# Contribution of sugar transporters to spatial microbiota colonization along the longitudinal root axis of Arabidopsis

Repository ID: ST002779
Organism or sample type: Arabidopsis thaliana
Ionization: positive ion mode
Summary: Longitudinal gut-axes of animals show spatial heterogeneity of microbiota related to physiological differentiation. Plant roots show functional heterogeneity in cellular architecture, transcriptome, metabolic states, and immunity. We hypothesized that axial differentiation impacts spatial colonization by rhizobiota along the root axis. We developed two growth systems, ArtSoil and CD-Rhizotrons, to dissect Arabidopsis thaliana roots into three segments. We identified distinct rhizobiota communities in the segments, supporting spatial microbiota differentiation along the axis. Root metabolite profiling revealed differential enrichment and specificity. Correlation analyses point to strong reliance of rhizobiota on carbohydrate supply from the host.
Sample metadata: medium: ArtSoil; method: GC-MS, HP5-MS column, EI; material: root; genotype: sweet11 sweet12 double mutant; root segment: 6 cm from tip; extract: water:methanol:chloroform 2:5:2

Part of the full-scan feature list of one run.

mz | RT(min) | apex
130.1 | 13.56 | 2.0e4
116.0 | 13.56 | 1.9e4
73.1 | 13.56 | 2.9e5
155.1 | 13.56 | 2.8e5
75.0 | 13.56 | 9.0e4
203.1 | 13.56 | 8.9e4
347.2 | 13.56 | 5.8e4
229.1 | 13.56 | 3.8e4
149.0 | 13.56 | 3.0e4
126.1 | 13.56 | 2.8e4
227.1 | 13.56 | 2.7e4
204.1 | 13.56 | 2.4e4
230.1 | 13.56 | 2.3e4
139.0 | 13.56 | 2.2e4
301.1 | 13.56 | 2.1e4
273.1 | 13.56 | 2.0e4
133.0 | 13.56 | 2.8e4
129.1 | 13.56 | 2.0e4
257.1 | 13.57 | 2.1e4
232.1 | 13.57 | 4.4e4
217.1 | 13.58 | 3.9e5
450.2 | 13.58 | 3.5e4
305.1 | 13.58 | 2.4e4
191.1 | 13.58 | 2.3e4
73.1 | 13.89 | 9.4e4
221.1 | 13.89 | 6.0e4
341.0 | 13.89 | 4.2e4
281.0 | 13.89 | 2.9e4
429.1 | 13.89 | 1.1e5
355.1 | 13.89 | 6.0e4
207.0 | 13.89 | 2.3e4
204.1 | 13.97 | 5.7e4
191.1 | 13.97 | 2.8e4
273.1 | 14.01 | 2.1e5
73.1 | 14.01 | 1.2e5
347.1 | 14.01 | 5.0e4
363.1 | 14.01 | 4.7e4
211.0 | 14.01 | 2.8e4
375.1 | 14.01 | 4.8e4
465.2 | 14.01 | 2.2e4
117.0 | 14.08 | 2.2e4
258.2 | 14.08 | 2.0e4
285.2 | 14.09 | 2.2e4
217.1 | 14.09 | 1.9e4
73.1 | 14.29 | 1.3e5
173.0 | 14.29 | 8.4e4
157.0 | 14.29 | 6.0e4
316.1 | 14.29 | 5.5e4
290.1 | 14.29 | 2.4e4
129.0 | 14.29 | 2.1e4
245.1 | 14.29 | 4.2e4
221.1 | 14.39 | 2.7e4
228.1 | 14.44 | 3.5e4
129.0 | 14.44 | 1.9e4
173.0 | 14.51 | 2.3e4
205.1 | 14.59 | 4.0e4
275.1 | 14.59 | 2.3e4
219.1 | 14.59 | 2.0e4
129.0 | 14.59 | 1.9e4
217.1 | 14.59 | 5.3e4
103.0 | 14.59 | 2.3e4
319.1 | 14.59 | 2.0e4
130.1 | 14.59 | 2.6e4
133.0 | 14.59 | 2.3e4
204.1 | 14.59 | 2.0e4
157.0 | 14.59 | 1.9e4
331.2 | 14.60 | 4.2e5
73.1 | 14.60 | 3.2e5
188.1 | 14.60 | 1.4e5
187.1 | 14.60 | 1.1e5
243.1 | 14.60 | 9.3e4
189.1 | 14.60 | 8.2e4
100.0 | 14.60 | 7.2e4
201.1 | 14.60 | 5.6e4
261.1 | 14.60 | 5.2e4
316.1 | 14.60 | 4.7e4
357.1 | 14.60 | 4.0e4
171.1 | 14.60 | 4.0e4
146.1 | 14.60 | 3.7e4
173.1 | 14.60 | 3.2e4
131.0 | 14.60 | 2.5e4
258.1 | 14.60 | 2.4e4
190.1 | 14.60 | 2.3e4
174.1 | 14.60 | 2.2e4
172.0 | 14.60 | 2.0e4
431.2 | 14.60 | 1.2e5
446.2 | 14.60 | 1.1e5
356.2 | 14.60 | 3.2e4
330.1 | 14.60 | 2.8e4
518.3 | 14.64 | 2.5e4
191.1 | 14.68 | 5.9e4
295.1 | 14.70 | 2.3e4
204.1 | 14.70 | 2.9e5
205.1 | 14.75 | 9.9e5
73.1 | 14.75 | 7.3e5
147.1 | 14.75 | 6.5e5
160.1 | 14.75 | 5.0e5
217.1 | 14.75 | 4.3e5
103.0 | 14.75 | 1.7e5
157.1 | 14.75 | 1.7e5
129.0 | 14.75 | 1.4e5
229.1 | 14.75 | 1.3e5
117.0 | 14.75 | 1.2e5
133.0 | 14.75 | 9.4e4
191.1 | 14.75 | 5.6e4
277.1 | 14.75 | 4.6e4
89.0 | 14.75 | 4.0e4
131.0 | 14.75 | 3.7e4
262.1 | 14.75 | 3.6e4
130.0 | 14.75 | 3.5e4
216.1 | 14.75 | 3.1e4
233.1 | 14.75 | 3.0e4
201.1 | 14.75 | 2.9e4
190.1 | 14.75 | 2.7e4
143.0 | 14.75 | 2.2e4
234.1 | 14.75 | 2.0e4
319.2 | 14.75 | 1.5e6
189.1 | 14.75 | 9.8e4
291.1 | 14.75 | 6.0e4
307.2 | 14.75 | 5.9e4
231.1 | 14.75 | 5.4e4
305.1 | 14.75 | 4.8e4
364.2 | 14.75 | 4.5e4
274.1 | 14.75 | 3.7e4
221.1 | 14.75 | 2.4e4
163.0 | 14.75 | 2.4e4
365.2 | 14.75 | 2.2e4
174.1 | 14.80 | 1.0e5
317.2 | 14.80 | 7.3e4
156.1 | 14.80 | 6.5e4
230.1 | 14.80 | 3.0e4
128.1 | 14.80 | 2.1e4
154.1 | 14.82 | 4.2e4
205.1 | 14.91 | 1.7e5
73.1 | 14.91 | 1.7e5
160.1 | 14.91 | 7.4e4
217.1 | 14.91 | 6.6e4
103.0 | 14.91 | 5.4e4
157.0 | 14.91 | 2.9e4
129.0 | 14.91 | 2.8e4
133.0 | 14.91 | 2.4e4
117.0 | 14.91 | 2.3e4
204.1 | 14.91 | 2.0e4
319.1 | 14.91 | 2.3e5
229.1 | 14.91 | 2.2e4
218.1 | 14.95 | 1.5e5
205.1 | 15.02 | 4.6e4
217.1 | 15.02 | 3.7e4
319.1 | 15.02 | 7.0e4
374.1 | 15.07 | 3.3e4
332.1 | 15.10 | 3.5e4
73.1 | 15.13 | 1.1e5
207.0 | 15.13 | 3.7e4
281.0 | 15.13 | 1.2e5
221.1 | 15.13 | 7.3e4
503.1 | 15.13 | 5.6e4
429.1 | 15.13 | 5.5e4
355.1 | 15.13 | 5.3e4
341.0 | 15.13 | 4.4e4
415.1 | 15.13 | 2.5e4
505.2 | 15.13 | 2.0e4
73.1 | 15.33 | 8.4e4
204.1 | 15.34 | 2.0e5
191.1 | 15.34 | 1.0e5
217.1 | 15.34 | 5.7e4
205.1 | 15.55 | 3.8e4
292.1 | 15.55 | 6.8e4
217.1 | 15.55 | 5.0e4
319.1 | 15.55 | 4.3e4
305.1 | 15.55 | 3.2e4
333.1 | 15.55 | 2.4e4
75.0 | 15.63 | 2.5e5
133.1 | 15.63 | 6.9e4
69.1 | 15.63 | 4.6e4
95.1 | 15.63 | 2.6e4
98.1 | 15.63 | 2.2e4
81.1 | 15.63 | 2.2e4
134.0 | 15.63 | 2.2e4
313.2 | 15.63 | 8.3e5
117.0 | 15.63 | 5.9e5
73.1 | 15.63 | 3.5e5
132.0 | 15.63 | 3.3e5
129.0 | 15.63 | 2.5e5
145.1 | 15.63 | 2.1e5
131.0 | 15.63 | 9.8e4
328.3 | 15.63 | 7.8e4
201.1 | 15.63 | 7.5e4
285.2 | 15.63 | 4.5e4
269.2 | 15.63 | 4.3e4
116.1 | 15.63 | 3.2e4
83.1 | 15.63 | 2.8e4
187.1 | 15.63 | 2.7e4
97.1 | 15.63 | 2.7e4
243.2 | 15.63 | 2.7e4
185.1 | 15.63 | 2.6e4
159.1 | 15.63 | 2.5e4
143.0 | 15.63 | 2.1e4
361.2 | 15.64 | 2.5e4
259.1 | 15.94 | 5.7e4
189.1 | 15.94 | 3.2e4
258.1 | 16.00 | 1.9e5
159.0 | 16.00 | 6.7e4
243.1 | 16.00 | 5.4e4
218.1 | 16.05 | 6.7e4
308.1 | 16.05 | 2.2e4
307.1 | 16.08 | 2.1e4
319.1 | 16.09 | 3.9e4
322.1 | 16.09 | 3.4e4
207.0 | 16.09 | 2.4e4
205.1 | 16.09 | 6.4e4
103.0 | 16.10 | 4.9e4
219.1 | 16.10 | 2.1e4
217.1 | 16.10 | 2.0e5
73.1 | 16.10 | 1.8e5
129.0 | 16.10 | 3.5e4
361.2 | 16.10 | 1.5e5
204.1 | 16.10 | 7.3e4
169.0 | 16.10 | 3.1e4
271.1 | 16.10 | 2.9e4
243.1 | 16.10 | 2.7e4
191.1 | 16.10 | 2.4e4
305.1 | 16.24 | 2.4e5
217.1 | 16.24 | 2.2e5
318.1 | 16.24 | 1.2e5
191.1 | 16.24 | 1.1e5
319.1 | 16.24 | 5.6e4
265.1 | 16.24 | 5.4e4
204.1 | 16.24 | 4.8e4
432.2 | 16.24 | 2.5e4
129.0 | 16.24 | 2.5e4
133.0 | 16.24 | 2.4e4
320.1 | 16.24 | 2.3e4
367.2 | 16.24 | 2.2e4
103.0 | 16.24 | 2.1e4
433.2 | 16.24 | 2.0e4
73.1 | 16.25 | 1.6e5
355.1 | 16.26 | 2.4e5
221.1 | 16.26 | 1.1e5
281.0 | 16.26 | 1.1e5
207.0 | 16.26 | 4.8e4
341.0 | 16.26 | 3.6e4
415.1 | 16.26 | 2.6e4
295.1 | 16.26 | 2.0e4
429.1 | 16.27 | 4.1e4
503.2 | 16.27 | 2.4e4
358.1 | 16.27 | 2.3e4
232.1 | 16.27 | 2.2e4
333.1 | 16.97 | 2.4e4
117.0 | 17.05 | 5.9e5
132.0 | 17.05 | 3.5e5
73.1 | 17.05 | 3.3e5
129.0 | 17.05 | 2.5e5
145.1 | 17.05 | 2.4e5
75.0 | 17.05 | 2.3e5
131.0 | 17.05 | 9.0e4
201.1 | 17.05 | 8.9e4
133.0 | 17.05 | 7.9e4
313.2 | 17.05 | 5.1e4
69.1 | 17.05 | 5.1e4
97.1 | 17.05 | 3.4e4
83.1 | 17.05 | 3.3e4
116.0 | 17.05 | 3.2e4
185.1 | 17.05 | 3.1e4
187.1 | 17.05 | 3.0e4
95.1 | 17.05 | 2.8e4
98.1 | 17.05 | 2.6e4
159.1 | 17.05 | 2.5e4
81.1 | 17.05 | 2.3e4
134.0 | 17.05 | 2.1e4
341.3 | 17.06 | 8.2e5
356.3 | 17.06 | 1.2e5
297.3 | 17.06 | 4.6e4
257.2 | 17.06 | 3.0e4
143.0 | 17.06 | 2.2e4
202.1 | 17.08 | 6.5e4
227.0 | 17.09 | 3.9e4
243.1 | 17.09 | 2.3e4
299.1 | 17.10 | 4.5e4
315.1 | 17.10 | 2.8e4
211.0 | 17.10 | 2.4e4
242.1 | 17.12 | 5.3e4
156.1 | 17.12 | 2.9e4
128.1 | 17.12 | 2.4e4
325.1 | 17.12 | 2.4e4
183.1 | 17.12 | 2.3e4
414.2 | 17.12 | 1.7e5
333.1 | 17.20 | 2.5e4
355.1 | 17.29 | 2.1e5
221.1 | 17.29 | 1.5e5
73.1 | 17.29 | 1.4e5
281.0 | 17.29 | 1.2e5
207.0 | 17.29 | 6.4e4
295.1 | 17.29 | 4.1e4
415.1 | 17.29 | 2.3e4
401.0 | 17.29 | 2.2e4
267.0 | 17.29 | 2.2e4
429.1 | 17.29 | 2.2e5
341.0 | 17.29 | 5.0e4
218.1 | 17.38 | 3.6e4
73.1 | 17.91 | 5.1e4
299.1 | 17.92 | 4.1e4
387.1 | 17.92 | 3.3e4
73.1 | 18.24 | 1.8e5
207.0 | 18.24 | 8.6e4
355.1 | 18.24 | 2.1e5
429.1 | 18.24 | 2.1e5
221.1 | 18.24 | 2.0e5
281.0 | 18.24 | 2.0e5
503.2 | 18.24 | 9.5e4
341.0 | 18.24 | 5.9e4
295.1 | 18.24 | 5.7e4
148.1 | 18.24 | 3.9e4
505.1 | 18.24 | 3.4e4
415.1 | 18.24 | 3.1e4
267.0 | 18.24 | 2.8e4
401.0 | 18.24 | 2.6e4
369.1 | 18.24 | 2.5e4
327.0 | 18.24 | 2.0e4
191.0 | 18.24 | 2.0e4
217.1 | 18.25 | 2.0e4
318.2 | 18.56 | 2.3e4
204.1 | 19.01 | 6.8e4
217.1 | 19.04 | 2.3e4
361.2 | 19.11 | 2.3e4
147.1 | 19.13 | 2.5e5
73.1 | 19.13 | 1.9e5
355.1 | 19.13 | 3.6e5
221.1 | 19.13 | 2.5e5
281.0 | 19.13 | 2.3e5
429.1 | 19.13 | 1.7e5
207.0 | 19.13 | 1.1e5
295.1 | 19.13 | 8.2e4
503.2 | 19.13 | 7.9e4
341.0 | 19.13 | 7.1e4
431.1 | 19.13 | 5.3e4
369.1 | 19.13 | 3.6e4
415.1 | 19.13 | 3.6e4
267.0 | 19.13 | 3.5e4
401.0 | 19.13 | 3.1e4
505.1 | 19.13 | 3.0e4
327.0 | 19.13 | 2.4e4
325.0 | 19.13 | 2.0e4
186.1 | 19.51 | 4.3e4
361.2 | 19.96 | 2.2e6
217.1 | 19.96 | 6.7e5
73.1 | 19.96 | 5.9e5
147.1 | 19.96 | 4.6e5
437.2 | 19.96 | 3.5e5
271.1 | 19.96 | 2.6e5
169.1 | 19.96 | 2.1e5
103.1 | 19.96 | 1.5e5
243.1 | 19.96 | 1.5e5
451.2 | 19.96 | 1.5e5
129.0 | 19.96 | 1.4e5
319.1 | 19.96 | 1.3e5
191.1 | 19.96 | 1.1e5
205.1 | 19.96 | 7.0e4
204.1 | 19.96 | 6.9e4
331.1 | 19.96 | 6.4e4
230.1 | 19.96 | 5.6e4
189.1 | 19.96 | 4.9e4
320.2 | 19.96 | 4.8e4
133.0 | 19.96 | 4.3e4
229.1 | 19.96 | 4.1e4
257.1 | 19.96 | 4.0e4
117.0 | 19.96 | 3.8e4
231.1 | 19.96 | 3.5e4
157.0 | 19.96 | 3.3e4
143.0 | 19.96 | 2.5e4
305.1 | 19.96 | 2.5e4
259.1 | 19.96 | 2.5e4
321.1 | 19.96 | 2.3e4
203.1 | 19.96 | 2.3e4
155.0 | 19.96 | 2.2e4
291.1 | 19.96 | 2.0e4
215.1 | 19.96 | 2.0e4
206.1 | 19.96 | 2.0e4
221.1 | 19.96 | 2.9e5
281.0 | 19.96 | 2.1e5
207.0 | 19.96 | 1.2e5
369.1 | 19.96 | 4.4e4
267.0 | 19.96 | 3.4e4
505.2 | 19.96 | 2.3e4
345.1 | 19.96 | 2.2e4
265.0 | 19.96 | 2.0e4
325.0 | 19.96 | 1.9e4
355.1 | 19.97 | 3.5e5
429.1 | 19.97 | 2.7e5
295.1 | 19.97 | 9.4e4
341.0 | 19.97 | 7.0e4
503.2 | 19.97 | 6.1e4
415.1 | 19.97 | 3.2e4
401.0 | 19.97 | 3.0e4
327.0 | 19.97 | 2.5e4
239.2 | 20.11 | 2.4e4
185.1 | 20.58 | 4.9e4
361.2 | 20.58 | 3.9e4
204.1 | 20.67 | 3.6e4
361.2 | 20.67 | 2.7e4
221.1 | 20.74 | 2.2e5
